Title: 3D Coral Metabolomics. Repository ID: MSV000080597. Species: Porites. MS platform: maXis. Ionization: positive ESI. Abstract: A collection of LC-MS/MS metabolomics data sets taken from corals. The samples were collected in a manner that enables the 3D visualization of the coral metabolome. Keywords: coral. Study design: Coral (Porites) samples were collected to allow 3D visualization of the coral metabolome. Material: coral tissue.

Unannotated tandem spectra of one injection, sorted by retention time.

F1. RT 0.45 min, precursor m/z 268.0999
+++ (> 20 %): 119.024 136.052
++ (5–20 %): 99.866 137.034 137.052 139.049 154.973
+ (≤ 5 %): 116.886 122.058 165.084

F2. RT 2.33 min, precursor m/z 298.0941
+++ (> 20 %): 119.024 136.051 138.070
++ (5–20 %): 119.071 121.049 127.968 129.018 130.881 137.056 215.056

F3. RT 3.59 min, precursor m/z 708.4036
+++ (> 20 %): 110.063 314.203 523.294 524.278 591.328 595.319 609.348 610.338 664.392 708.404

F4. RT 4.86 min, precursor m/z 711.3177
+++ (> 20 %): 711.316
++ (5–20 %): 132.096 162.043 164.916 205.065 324.185 348.226 363.082 390.984 695.001

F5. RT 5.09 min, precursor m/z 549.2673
+++ (> 20 %): 549.266
++ (5–20 %): 96.918 104.101 106.996 172.029 213.106 255.938 306.056 359.126 518.341

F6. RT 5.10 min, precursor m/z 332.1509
+++ (> 20 %): 105.021 149.050
++ (5–20 %): 99.027 108.120 145.096 150.053 151.066 238.012 241.145 250.063

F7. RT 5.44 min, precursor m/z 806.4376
+++ (> 20 %): 91.023 163.052 211.198 285.240 303.250 304.252 305.253 695.318 769.254
++ (5–20 %): 325.111

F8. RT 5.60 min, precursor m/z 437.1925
+++ (> 20 %): 437.193
++ (5–20 %): 135.069 145.048 168.032 169.090 184.978 216.110 242.121 279.096 375.204

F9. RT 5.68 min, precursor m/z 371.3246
+++ (> 20 %): 268.260
++ (5–20 %): 105.060 124.109 144.070 152.982 211.197 225.894 231.050 256.995 269.262

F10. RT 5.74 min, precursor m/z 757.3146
+++ (> 20 %): 699.358 700.357
++ (5–20 %): 242.195 305.055 321.046 353.006 455.105 587.196 686.808 700.519

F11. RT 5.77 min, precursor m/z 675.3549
+++ (> 20 %): 243.206 244.205 261.220 338.101 675.355
++ (5–20 %): 95.071 145.040 161.125 163.140 500.266

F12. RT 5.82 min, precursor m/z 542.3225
+++ (> 20 %): 184.066
++ (5–20 %): 139.002 163.136 185.067 199.175 213.903 280.066 307.120 314.752 413.232

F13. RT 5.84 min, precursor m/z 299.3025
+++ (> 20 %): 282.274 283.278
++ (5–20 %): 81.057 98.046 128.058 130.068 158.095 171.110 195.075 209.147

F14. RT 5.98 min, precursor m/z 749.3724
+++ (> 20 %): 749.371
++ (5–20 %): 117.058 121.054 162.124 173.123 202.167 214.162 383.166 587.323 588.350

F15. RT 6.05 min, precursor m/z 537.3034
+++ (> 20 %): 104.095 537.300
++ (5–20 %): 80.936 159.114 161.118 184.069 314.744 335.269 360.983 387.290

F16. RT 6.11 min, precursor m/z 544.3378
+++ (> 20 %): 184.067
++ (5–20 %): 79.039 126.063 167.147 185.065 210.177 230.063 259.019 336.143 365.210

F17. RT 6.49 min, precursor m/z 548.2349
+++ (> 20 %): 184.070 344.192 345.190 346.190 347.198 364.206
++ (5–20 %): 123.088 264.267 346.067 362.209

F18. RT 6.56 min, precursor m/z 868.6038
+++ (> 20 %): 504.341 505.345
++ (5–20 %): 104.097 445.265 520.317
+ (≤ 5 %): 446.273 447.268 504.248 506.351 521.324

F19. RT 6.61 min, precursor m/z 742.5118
+++ (> 20 %): 104.096 504.342 505.347
++ (5–20 %): 49.005 105.106 222.984 341.269 395.347 397.235 445.266

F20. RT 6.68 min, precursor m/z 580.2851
+++ (> 20 %): 301.136 353.264
++ (5–20 %): 137.126 181.089 231.059 302.138 303.219 317.151 358.185 363.188

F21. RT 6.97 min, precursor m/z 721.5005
+++ (> 20 %): 355.222 371.253 372.257 389.264 390.269
++ (5–20 %): 356.225 357.225 373.260
+ (≤ 5 %): 349.278 385.233

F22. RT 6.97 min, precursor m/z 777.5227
+++ (> 20 %): 393.236 411.245 412.248
++ (5–20 %): 265.033 371.254 372.254 394.246 411.281 424.247 463.184

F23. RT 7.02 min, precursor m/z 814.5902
+++ (> 20 %): 294.316 349.269 350.277 448.321 466.328 510.292
++ (5–20 %): 312.319 449.299 467.340 488.306

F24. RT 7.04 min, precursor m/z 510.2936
+++ (> 20 %): 104.096 167.972 449.236 510.294
++ (5–20 %): 142.070 142.943 184.108 227.027 365.130 450.242

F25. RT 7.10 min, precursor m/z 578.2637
+++ (> 20 %): 372.224 373.226 374.221 375.223
++ (5–20 %): 161.986 390.235 392.231 393.234 544.241 546.237

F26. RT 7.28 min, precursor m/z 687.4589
+++ (> 20 %): 329.205 381.239 382.241
++ (5–20 %): 280.216 327.177 330.208 337.102 376.315 496.608 653.167

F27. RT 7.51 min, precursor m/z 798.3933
+++ (> 20 %): 150.999 164.087 167.035 168.030 184.070 273.169 323.190 558.394 653.339 654.343

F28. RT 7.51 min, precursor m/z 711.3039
+++ (> 20 %): 80.932 532.371 653.346 654.340
++ (5–20 %): 157.086 233.808 576.318 593.357 635.317 655.350

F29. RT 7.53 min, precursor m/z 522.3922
+++ (> 20 %): 104.095 105.098 124.990 181.018 184.067 240.095 522.391
++ (5–20 %): 79.925 182.901 242.114

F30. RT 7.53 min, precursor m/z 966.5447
+++ (> 20 %): 337.102 553.326 554.333 653.342
++ (5–20 %): 555.338 613.352 631.357 635.327 654.352 655.352

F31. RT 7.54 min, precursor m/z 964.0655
+++ (> 20 %): 331.225 337.100 553.328 554.334 575.312 613.346 631.359 653.342 654.344
++ (5–20 %): 335.256

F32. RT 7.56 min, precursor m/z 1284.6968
+++ (> 20 %): 653.339 654.346
++ (5–20 %): 316.202 385.262 536.338 537.361 652.748 653.469 655.350 655.447

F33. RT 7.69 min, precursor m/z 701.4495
+++ (> 20 %): 373.208 374.213
++ (5–20 %): 180.044 188.045 233.021 295.055 300.134 373.251 448.336 644.415

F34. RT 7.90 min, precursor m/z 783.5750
+++ (> 20 %): 403.281 404.283
++ (5–20 %): 385.268 405.289
+ (≤ 5 %): 212.243 363.295 365.294 375.228 385.392 386.276

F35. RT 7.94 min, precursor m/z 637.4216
+++ (> 20 %): 637.422
++ (5–20 %): 121.091 155.020 197.087 273.150 295.160 299.366 314.194 560.231 619.253

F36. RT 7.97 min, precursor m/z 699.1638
+++ (> 20 %): 697.165 699.161
++ (5–20 %): 148.947 163.070 184.070 516.224 590.203 624.155 655.174 697.318

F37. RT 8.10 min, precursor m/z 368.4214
+++ (> 20 %): 368.419
++ (5–20 %): 129.060 130.994 131.060 173.191 181.067 189.124 204.143 215.172 235.120

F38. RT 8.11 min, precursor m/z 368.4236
+++ (> 20 %): 368.423
++ (5–20 %): 123.068 140.890 164.911 183.114 213.108 271.009 271.032 309.204 324.321

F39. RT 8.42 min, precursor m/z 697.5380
+++ (> 20 %): 337.104 349.271 350.280
++ (5–20 %): 179.135 198.864 338.091 348.241 553.231 579.239 610.209

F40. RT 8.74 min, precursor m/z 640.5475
+++ (> 20 %): 297.201 640.549
++ (5–20 %): 85.013 144.091 177.154 179.079 195.165 298.204 449.238 475.140

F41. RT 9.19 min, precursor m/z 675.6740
+++ (> 20 %): 321.312 337.103 338.108 338.339
++ (5–20 %): 121.090 128.097 170.144 242.843 339.348 423.209

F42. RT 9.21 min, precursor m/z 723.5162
+++ (> 20 %): 723.516
++ (5–20 %): 147.109 153.115 166.169 258.818 276.155 293.136 347.959 369.069 464.285

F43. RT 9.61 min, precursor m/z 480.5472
+++ (> 20 %): 184.880 480.551
++ (5–20 %): 102.059 243.838 256.257 320.178 327.763 337.095 408.961 420.094

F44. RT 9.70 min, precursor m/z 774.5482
+++ (> 20 %): 430.705 432.694 490.656 774.549
++ (5–20 %): 159.126 256.816 501.339 524.864 604.565 610.563

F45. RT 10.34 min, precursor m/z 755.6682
+++ (> 20 %): 276.261 372.735 374.732 430.694 432.692 434.691 488.657 490.653 546.613 558.525

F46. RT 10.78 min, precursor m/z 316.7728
+++ (> 20 %): 80.931 82.051 137.096 140.893 145.064 174.098 190.104 213.104 256.062 256.110

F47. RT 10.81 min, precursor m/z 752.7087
+++ (> 20 %): 256.815 372.735 374.726 428.700 430.696 432.694 434.687 486.658 487.693 488.655

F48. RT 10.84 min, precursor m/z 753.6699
+++ (> 20 %): 256.816 372.739 374.734 428.695 430.691 432.692 434.689 486.658 488.658 490.652

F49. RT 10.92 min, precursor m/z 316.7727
+++ (> 20 %): 80.932 82.931 149.049 174.064 198.852 201.085 237.111 256.114 261.119 315.183

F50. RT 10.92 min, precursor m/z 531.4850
+++ (> 20 %): 241.216 531.488
++ (5–20 %): 147.009 153.061 154.086 196.870 270.188 341.177 413.164 446.247

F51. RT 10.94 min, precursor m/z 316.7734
+++ (> 20 %): 124.963 144.072 149.049 177.103 189.105 214.112 227.109 272.155 273.173 315.178

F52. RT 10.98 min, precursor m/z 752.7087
+++ (> 20 %): 254.818 256.814 372.735 430.693 432.691 434.692 485.692 486.658 488.656 544.621

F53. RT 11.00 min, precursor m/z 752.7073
+++ (> 20 %): 372.734 374.735 376.730 428.695 430.694 432.692 434.688 485.697 486.651 488.652

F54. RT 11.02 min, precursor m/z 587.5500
+++ (> 20 %): 587.545
++ (5–20 %): 104.990 182.969 198.852 216.089 233.017 254.823 280.039 350.924 486.083

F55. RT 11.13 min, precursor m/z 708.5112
+++ (> 20 %): 495.261 496.275 551.332 552.335 607.388 608.397 663.452 664.453
++ (5–20 %): 254.823 609.403

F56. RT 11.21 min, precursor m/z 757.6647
+++ (> 20 %): 256.820 312.792 372.736 430.693 432.693 434.687 488.654 544.612 546.621 550.603

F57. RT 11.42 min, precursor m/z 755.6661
+++ (> 20 %): 256.818 430.696 432.693 434.693 436.686 486.657 488.655 546.613
++ (5–20 %): 428.706 485.697

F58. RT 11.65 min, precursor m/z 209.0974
+++ (> 20 %): 150.058
++ (5–20 %): 83.047 108.037 109.069 125.036 125.074 126.041 144.056 149.098 151.058

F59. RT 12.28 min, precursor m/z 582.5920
+++ (> 20 %): 80.932 282.278 284.285 299.302 537.537 538.549
++ (5–20 %): 103.993 137.047 170.951 281.289

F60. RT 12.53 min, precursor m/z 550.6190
+++ (> 20 %): 550.624
++ (5–20 %): 80.933 82.930 108.070 140.898 196.998 256.815 288.964 293.054 316.789

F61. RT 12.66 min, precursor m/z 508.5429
+++ (> 20 %): 508.542
++ (5–20 %): 157.074 181.089 206.887 213.072 245.944 256.267 284.283 391.169 432.790

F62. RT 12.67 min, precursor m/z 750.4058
+++ (> 20 %): 430.691 432.687 709.381 710.381 711.376
++ (5–20 %): 254.818 374.738 488.676 510.557 712.380

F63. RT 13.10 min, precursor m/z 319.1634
+++ (> 20 %): 213.106 319.162
++ (5–20 %): 176.113 214.101 215.088 236.094 237.107 250.110 278.137 317.178

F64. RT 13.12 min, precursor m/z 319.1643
+++ (> 20 %): 213.108 278.133 319.162
++ (5–20 %): 212.097 214.110 237.108 238.106 250.115 261.104 276.121
